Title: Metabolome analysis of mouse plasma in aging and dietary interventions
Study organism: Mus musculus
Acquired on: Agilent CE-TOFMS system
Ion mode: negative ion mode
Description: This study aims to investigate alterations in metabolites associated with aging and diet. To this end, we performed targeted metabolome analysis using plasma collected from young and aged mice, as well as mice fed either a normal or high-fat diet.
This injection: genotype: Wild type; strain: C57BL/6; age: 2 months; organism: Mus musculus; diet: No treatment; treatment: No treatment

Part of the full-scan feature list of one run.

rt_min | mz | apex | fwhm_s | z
12.54 | 60.184 | 6.6e3 | 15 | -
12.55 | 60.319 | 5.3e3 | 7 | -
12.55 | 120.983 | 2.3e3 | 6 | -
12.55 | 121.419 | 1.8e3 | 7 | -
12.56 | 92.229 | 4.2e3 | 5 | -
12.56 | 294.981 | 2.2e3 | 35 | -
12.57 | 60.663 | 3.3e3 | 7 | -
12.57 | 75.980 | 2.5e3 | 278 | -
12.57 | 92.480 | 2.1e3 | 6 | -
12.57 | 118.932 | 1.7e3 | 15 | -
12.58 | 92.705 | 1.4e3 | 6 | -
12.59 | 60.844 | 2.7e3 | 7 | -
12.59 | 60.863 | 2.7e3 | 8 | -
12.59 | 118.172 | 1.9e3 | 8 | -
12.61 | 60.958 | 2.5e3 | 6 | -
12.61 | 123.989 | 1.8e3 | 8 | -
12.61 | 66.000 | 1.4e3 | 35 | -
12.63 | 118.894 | 1.6e3 | 4 | -
12.64 | 121.412 | 1.9e3 | 3 | -
12.65 | 58.483 | 2.0e3 | 7 | -
12.65 | 152.063 | 1.9e3 | 8 | -
12.65 | 106.021 | 1.8e3 | 9 | -
12.65 | 118.767 | 1.7e3 | 8 | -
12.65 | 92.637 | 1.5e3 | 4 | -
12.67 | 60.400 | 4.6e3 | 3 | -
12.67 | 89.027 | 1.4e3 | 7 | -
12.68 | 58.833 | 4.3e3 | 7 | -
12.68 | 92.402 | 2.6e3 | 5 | -
12.68 | 62.027 | 2.4e3 | 7 | -
12.68 | 61.362 | 2.0e3 | 5 | -
12.71 | 58.526 | 2.8e3 | 11 | -
12.71 | 61.513 | 1.7e3 | 6 | -
12.74 | 60.486 | 4.3e3 | 8 | -
12.74 | 194.988 | 2.9e3 | 11 | -
12.74 | 60.826 | 2.8e3 | 7 | -
12.74 | 60.958 | 2.7e3 | 3 | -
12.74 | 121.252 | 2.1e3 | 5 | -
12.74 | 121.752 | 1.4e3 | 6 | -
12.75 | 119.987 | 6.1e3 | 5 | -
12.75 | 61.842 | 1.5e3 | 3 | -
12.76 | 121.431 | 2.0e3 | 5 | -
12.77 | 121.342 | 2.0e3 | 7 | -
12.78 | 91.004 | 4.5e3 | 107 | -
12.78 | 124.035 | 2.0e3 | 13 | -
12.78 | 62.066 | 1.4e3 | 4 | -
12.79 | 171.008 | 6.1e3 | 4 | -
12.80 | 120.996 | 2.4e3 | 11 | -
12.80 | 118.463 | 1.8e3 | 9 | -
12.80 | 152.059 | 1.7e3 | 24 | -
12.80 | 61.563 | 1.6e3 | 5 | -
12.81 | 92.190 | 4.8e3 | 6 | -
12.81 | 121.675 | 1.5e3 | 6 | -
12.84 | 106.024 | 2.0e3 | 33 | -
12.85 | 344.976 | 1.6e3 | 31 | -
12.86 | 187.100 | 2.7e3 | 4 | -
12.86 | 61.353 | 1.9e3 | 5 | -
12.88 | 61.226 | 2.2e3 | 9 | -
12.88 | 152.063 | 1.6e3 | 9 | -
12.89 | 121.226 | 2.2e3 | 4 | -
12.90 | 118.932 | 1.9e3 | 4 | -
12.90 | 61.828 | 1.5e3 | 5 | -
12.91 | 118.172 | 2.0e3 | 5 | -
12.91 | 92.626 | 1.5e3 | 5 | -
12.91 | 92.716 | 1.4e3 | 10 | -
12.94 | 123.989 | 1.9e3 | 10 | -
12.94 | 118.793 | 1.7e3 | 6 | -
12.95 | 61.641 | 1.6e3 | 13 | -
12.95 | 61.933 | 1.3e3 | 4 | -
12.96 | 92.402 | 2.6e3 | 5 | -
12.96 | 344.982 | 1.4e3 | 9 | -
12.97 | 118.539 | 1.9e3 | 5 | -
12.98 | 194.988 | 2.9e3 | 6 | -
12.98 | 60.872 | 2.8e3 | 6 | -
12.98 | 61.353 | 2.0e3 | 5 | -
12.98 | 92.593 | 1.7e3 | 4 | -
12.99 | 60.211 | 6.0e3 | 3 | -
12.99 | 62.066 | 1.4e3 | 10 | -
13.02 | 119.987 | 6.0e3 | 5 | -
13.03 | 120.535 | 3.6e3 | 4 | -
13.03 | 72.996 | 1.6e3 | 190 | -
13.05 | 60.953 | 2.5e3 | 5 | -
13.05 | 124.997 | 1.3e3 | 5 | -
13.06 | 134.043 | 3.1e3 | 136 | -
13.06 | 61.094 | 3.1e3 | 4 | -
13.06 | 121.611 | 1.5e3 | 7 | -
13.06 | 344.976 | 1.5e3 | 9 | -
13.07 | 120.280 | 5.2e3 | 6 | -
13.07 | 92.620 | 1.6e3 | 5 | -
13.07 | 61.728 | 1.5e3 | 9 | -
13.08 | 61.135 | 2.5e3 | 5 | -
13.09 | 294.981 | 2.0e3 | 7 | -
13.09 | 118.210 | 2.0e3 | 6 | -
13.09 | 666.024 | 1.5e3 | 107 | -
13.10 | 121.765 | 1.4e3 | 5 | -
13.12 | 58.513 | 2.7e3 | 5 | -
13.12 | 121.585 | 1.6e3 | 13 | -
13.12 | 92.694 | 1.3e3 | 5 | -
13.13 | 60.166 | 6.8e3 | 5 | -
13.13 | 124.035 | 2.1e3 | 16 | -
13.14 | 61.322 | 2.0e3 | 9 | -
13.14 | 682.024 | 1.4e3 | 35 | -
13.15 | 58.704 | 4.1e3 | 7 | -
13.15 | 61.782 | 1.5e3 | 7 | -
13.15 | 121.842 | 1.4e3 | 5 | -
13.16 | 60.627 | 3.5e3 | 4 | -
13.16 | 118.640 | 1.8e3 | 9 | -
13.16 | 61.746 | 1.4e3 | 8 | -
13.17 | 120.172 | 7.1e3 | 27 | -
13.18 | 92.313 | 3.3e3 | 11 | -
13.18 | 123.993 | 1.6e3 | 6 | -
13.19 | 121.559 | 1.6e3 | 4 | -
13.19 | 141.014 | 1.3e3 | 20 | -
13.20 | 144.990 | 2.5e3 | 5 | -
13.20 | 92.469 | 2.2e3 | 7 | -
13.22 | 61.664 | 1.5e3 | 5 | -
13.23 | 92.251 | 4.0e3 | 4 | -
13.23 | 62.031 | 2.4e3 | 5 | -
13.24 | 194.988 | 3.2e3 | 15 | -
13.24 | 681.036 | 2.4e3 | 842 | -
13.24 | 118.185 | 2.0e3 | 7 | -
13.25 | 58.873 | 4.4e3 | 8 | -
13.25 | 60.654 | 3.4e3 | 9 | -
13.25 | 61.522 | 1.7e3 | 5 | -
13.26 | 120.708 | 3.0e3 | 5 | -
13.26 | 121.354 | 2.0e3 | 9 | -
13.26 | 106.021 | 1.6e3 | 6 | -
13.27 | 58.771 | 4.2e3 | 3 | -
13.27 | 60.676 | 3.2e3 | 7 | -
13.27 | 118.096 | 2.0e3 | 8 | -
13.27 | 118.210 | 2.0e3 | 3 | -
13.29 | 58.937 | 4.7e3 | 7 | -
13.29 | 92.379 | 2.7e3 | 5 | -
13.30 | 58.855 | 4.1e3 | 6 | -
13.30 | 60.762 | 3.1e3 | 7 | -
13.30 | 58.508 | 2.7e3 | 7 | -
13.32 | 92.156 | 5.6e3 | 7 | -
13.32 | 58.820 | 4.0e3 | 4 | -
13.33 | 61.189 | 2.3e3 | 5 | -
13.33 | 91.037 | 1.8e3 | 6 | -
13.33 | 152.063 | 1.8e3 | 10 | -
13.34 | 60.323 | 5.1e3 | 4 | -
13.35 | 194.993 | 3.2e3 | 8 | -
13.36 | 92.184 | 5.5e3 | 4 | -
13.36 | 60.423 | 4.4e3 | 3 | -
13.36 | 58.793 | 4.3e3 | 6 | -
13.36 | 60.495 | 3.9e3 | 6 | -
13.36 | 118.881 | 1.5e3 | 9 | -
13.38 | 120.324 | 4.8e3 | 6 | -
13.38 | 120.446 | 4.2e3 | 4 | -
13.39 | 106.025 | 1.9e3 | 7 | -
13.39 | 118.932 | 1.9e3 | 8 | -
13.39 | 61.417 | 1.8e3 | 7 | -
13.39 | 122.111 | 1.4e3 | 7 | -
13.40 | 294.981 | 2.2e3 | 10 | -
13.40 | 118.456 | 1.9e3 | 5 | -
13.40 | 152.058 | 1.5e3 | 25 | -
13.42 | 58.757 | 4.1e3 | 7 | -
13.43 | 61.130 | 2.5e3 | 8 | -
13.44 | 58.589 | 3.2e3 | 9 | -
13.44 | 60.763 | 2.9e3 | 5 | -
13.44 | 120.945 | 2.4e3 | 6 | -
13.44 | 123.993 | 1.8e3 | 19 | -
13.45 | 60.296 | 5.4e3 | 6 | -
13.45 | 120.919 | 2.5e3 | 5 | -
13.45 | 118.451 | 2.1e3 | 5 | -
13.45 | 118.964 | 1.6e3 | 3 | -
13.46 | 58.882 | 3.9e3 | 5 | -
13.46 | 61.089 | 3.2e3 | 3 | -
13.46 | 61.413 | 1.8e3 | 5 | -
13.46 | 121.534 | 1.6e3 | 6 | -
13.46 | 62.190 | 1.3e3 | 4 | -
13.47 | 92.195 | 6.0e3 | 5 | -
13.49 | 199.966 | 2.7e3 | 3 | -
13.50 | 106.024 | 2.0e3 | 14 | -
13.50 | 66.000 | 1.3e3 | 17 | -
13.50 | 61.901 | 1.3e3 | 7 | -
13.53 | 58.660 | 3.7e3 | 5 | -
13.53 | 120.804 | 2.6e3 | 7 | -
13.53 | 94.992 | 2.2e3 | 35 | -
13.53 | 344.976 | 1.4e3 | 12 | -
13.53 | 121.983 | 1.3e3 | 4 | -
13.54 | 58.971 | 4.6e3 | 7 | -
13.54 | 120.408 | 4.3e3 | 5 | -
13.54 | 61.572 | 1.6e3 | 6 | -
13.54 | 61.783 | 1.4e3 | 6 | -
13.54 | 121.880 | 1.4e3 | 5 | -
13.55 | 57.035 | 3.5e3 | 3 | -
13.55 | 60.735 | 3.2e3 | 6 | -
13.55 | 194.993 | 2.9e3 | 7 | -
13.55 | 60.899 | 2.6e3 | 3 | -
13.55 | 681.045 | 1.9e3 | 7 | -
13.56 | 101.026 | 3.9e3 | 4 | -
13.56 | 73.031 | 1.5e3 | 8 | -
13.57 | 172.992 | 6.2e3 | 3 | -
13.57 | 61.728 | 1.5e3 | 8 | -
13.58 | 120.325 | 4.6e3 | 5 | -
13.58 | 92.727 | 1.4e3 | 6 | -
13.59 | 58.588 | 3.5e3 | 9 | -
13.61 | 710.050 | 5.1e3 | 14 | 1
13.61 | 60.926 | 2.5e3 | 7 | -
